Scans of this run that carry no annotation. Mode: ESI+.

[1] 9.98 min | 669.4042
mzs <- c(158.9658, 161.1313, 200.9469, 226.9506, 227.9561, 233.0767, 234.0775, 601.4172, 602.4261, 603.3896)
intensities <- c(22, 8, 19, 31, 8, 100, 7, 70, 22, 11)

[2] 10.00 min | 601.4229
mzs <- c(149.1448, 158.9684, 161.1321, 200.9545, 226.9485, 227.9561, 233.0761, 234.0820, 369.3575, 601.4150)
intensities <- c(4, 18, 11, 17, 12, 4, 100, 8, 4, 29)

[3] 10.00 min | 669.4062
mzs <- c(147.1218, 158.9669, 200.9564, 226.9550, 233.0787, 255.0390, 601.4229, 602.4183, 603.4223, 667.5347)
intensities <- c(16, 28, 12, 47, 100, 10, 84, 18, 9, 15)

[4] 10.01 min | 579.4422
mzs <- c(121.1053, 134.0937, 211.0555, 211.0926, 212.0984, 216.9246, 226.9563, 311.0007, 336.3489, 577.4555)
intensities <- c(6, 5, 6, 100, 11, 10, 6, 7, 8, 6)

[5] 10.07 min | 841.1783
mzs <- c(158.9650, 200.9498, 226.9022, 226.9527, 294.9349, 362.9267, 430.9077, 566.8721, 839.1668, 841.1738)
intensities <- c(5, 7, 5, 100, 13, 28, 20, 4, 18, 18)

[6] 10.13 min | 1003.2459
mzs <- c(158.9670, 226.9531, 355.0623, 356.0640, 359.0280, 371.0962, 373.0797, 430.0810, 430.9034, 1003.2468)
intensities <- c(12, 33, 8, 12, 8, 6, 10, 5, 5, 100)

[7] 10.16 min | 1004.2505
mzs <- c(158.9622, 226.9514, 299.0575, 355.0711, 356.0735, 359.0336, 362.9231, 373.0944, 429.0852, 1004.2490)
intensities <- c(7, 20, 6, 7, 5, 3, 4, 4, 4, 100)

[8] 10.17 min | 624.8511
mzs <- c(158.9686, 216.9226, 218.9221, 226.9503, 340.3417, 393.9604, 456.0003, 539.9999, 622.0285, 623.0319)
intensities <- c(8, 16, 6, 34, 6, 6, 6, 11, 100, 35)

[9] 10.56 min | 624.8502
mzs <- c(158.9635, 200.9546, 216.9226, 226.9501, 455.9944, 475.9907, 540.0034, 558.0130, 622.0289, 623.0322)
intensities <- c(21, 12, 26, 32, 11, 8, 32, 11, 100, 21)

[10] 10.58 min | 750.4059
mzs <- c(135.0053, 158.9628, 216.9248, 226.9520, 270.9753, 709.3784, 710.3832, 711.3768, 712.3816, 750.4091)
intensities <- c(5, 5, 7, 14, 7, 100, 45, 51, 20, 9)

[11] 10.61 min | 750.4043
mzs <- c(135.0090, 216.9124, 226.9512, 270.9780, 709.1937, 709.3777, 710.3782, 711.3842, 712.3869, 750.4085)
intensities <- c(6, 7, 14, 8, 6, 100, 34, 54, 14, 7)

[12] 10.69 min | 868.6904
mzs <- c(158.9655, 216.9241, 226.9189, 226.9527, 227.9672, 270.9781, 294.9424, 362.9274, 430.9135, 460.8724)
intensities <- c(17, 7, 11, 100, 6, 15, 14, 20, 11, 6)

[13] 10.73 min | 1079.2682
mzs <- c(200.9550, 226.9499, 243.9326, 362.9272, 395.8856, 430.8819, 498.9047, 1077.0953, 1077.2712, 1079.2657)
intensities <- c(7, 26, 5, 5, 5, 6, 5, 7, 97, 100)

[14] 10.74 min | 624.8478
mzs <- c(158.9673, 200.9513, 216.9255, 226.9504, 393.9755, 540.0056, 558.0288, 622.0310, 622.9972, 623.0404)
intensities <- c(12, 9, 10, 15, 8, 23, 7, 100, 14, 14)

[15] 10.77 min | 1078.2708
mzs <- c(226.9520, 270.9861, 300.0523, 355.0728, 362.9261, 371.1028, 430.9157, 464.9116, 498.9084, 1078.2729)
intensities <- c(26, 9, 7, 14, 12, 10, 11, 7, 7, 100)

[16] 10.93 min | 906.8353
mzs <- c(158.9691, 226.8791, 226.9520, 294.9311, 362.9258, 430.9010, 498.8990)
intensities <- c(10, 3, 100, 13, 34, 12, 5)

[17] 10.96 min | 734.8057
mzs <- c(120.9647, 158.9631, 175.0411, 226.8840, 226.9517, 270.9754, 294.9388, 362.9323, 668.5934, 732.3630)
intensities <- c(8, 52, 8, 9, 100, 18, 12, 6, 9, 7)

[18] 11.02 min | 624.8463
mzs <- c(158.9647, 216.9243, 226.9529, 477.9992, 539.9977, 558.0067, 621.9308, 622.0219, 623.0079, 623.0452)
intensities <- c(11, 10, 27, 13, 14, 15, 20, 100, 13, 13)

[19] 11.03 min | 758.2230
mzs <- c(167.0560, 225.0468, 226.9476, 239.0926, 299.0582, 300.0620, 301.0573, 355.0692, 359.0231, 415.0285)
intensities <- c(65, 29, 28, 68, 100, 26, 29, 24, 61, 30)

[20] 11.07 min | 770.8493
mzs <- c(158.9685, 226.9517, 294.9357, 362.9214, 430.9150)
intensities <- c(19, 100, 10, 12, 8)

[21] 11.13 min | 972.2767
mzs <- c(226.9532, 294.9398, 362.9292, 363.9283, 366.9591, 430.8293, 430.9136, 498.8359, 498.8999, 566.8962)
intensities <- c(100, 12, 36, 6, 5, 5, 51, 5, 12, 5)

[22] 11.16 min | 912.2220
mzs <- c(167.0567, 226.9502, 239.0989, 240.0953, 355.0638, 357.0714, 360.0277, 429.0939, 431.0818, 912.2134)
intensities <- c(11, 13, 18, 11, 14, 14, 10, 9, 10, 100)

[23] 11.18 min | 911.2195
mzs <- c(226.9462, 239.0957, 240.0941, 299.0590, 355.0686, 356.0682, 357.0658, 359.0304, 361.0300, 911.2195)
intensities <- c(12, 18, 11, 21, 20, 15, 12, 12, 17, 100)

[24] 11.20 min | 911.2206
mzs <- c(167.0554, 225.0426, 226.9495, 239.0939, 299.0611, 355.0688, 356.0697, 357.0663, 359.0272, 911.2195)
intensities <- c(11, 15, 17, 26, 16, 23, 18, 14, 14, 100)

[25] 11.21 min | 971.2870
mzs <- c(158.9703, 200.9543, 226.9518, 270.9819, 294.9379, 298.9789, 362.9258, 430.9077, 498.8989, 566.8928)
intensities <- c(8, 6, 100, 11, 17, 6, 23, 27, 13, 10)

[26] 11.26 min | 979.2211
mzs <- c(226.9538, 294.9361, 362.9256, 430.9085, 566.8880, 911.2147, 912.1417, 912.2098, 913.1717, 913.2130)
intensities <- c(100, 19, 36, 21, 11, 37, 17, 17, 17, 35)

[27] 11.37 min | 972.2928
mzs <- c(158.9663, 226.8816, 226.9544, 270.9790, 294.9406, 362.9280, 430.9126, 431.9098, 566.9194, 757.6447)
intensities <- c(12, 5, 100, 5, 10, 20, 43, 4, 6, 4)

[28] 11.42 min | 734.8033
mzs <- c(158.9615, 226.9499, 227.9559, 243.9347, 270.9725, 298.0203, 362.9222, 367.2398, 368.2354, 670.6039)
intensities <- c(25, 100, 7, 7, 7, 8, 15, 41, 7, 36)

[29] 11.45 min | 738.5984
mzs <- c(158.9645, 176.0730, 226.9514, 362.9192, 367.2305, 368.2453, 670.6064, 671.6009, 672.6110, 736.5917)
intensities <- c(6, 6, 18, 6, 10, 7, 100, 37, 9, 5)

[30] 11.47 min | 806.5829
mzs <- c(158.9644, 226.9491, 265.9579, 362.9204, 430.9210, 670.6116, 671.4930, 671.6109, 672.6166, 735.5322)
intensities <- c(11, 58, 8, 7, 9, 100, 10, 41, 12, 9)

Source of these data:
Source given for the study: animalia
Instrument: maXis
Preparation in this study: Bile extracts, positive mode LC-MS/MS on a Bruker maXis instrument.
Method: positive mode LC-MS/MS, maXis
Material: bile
Project: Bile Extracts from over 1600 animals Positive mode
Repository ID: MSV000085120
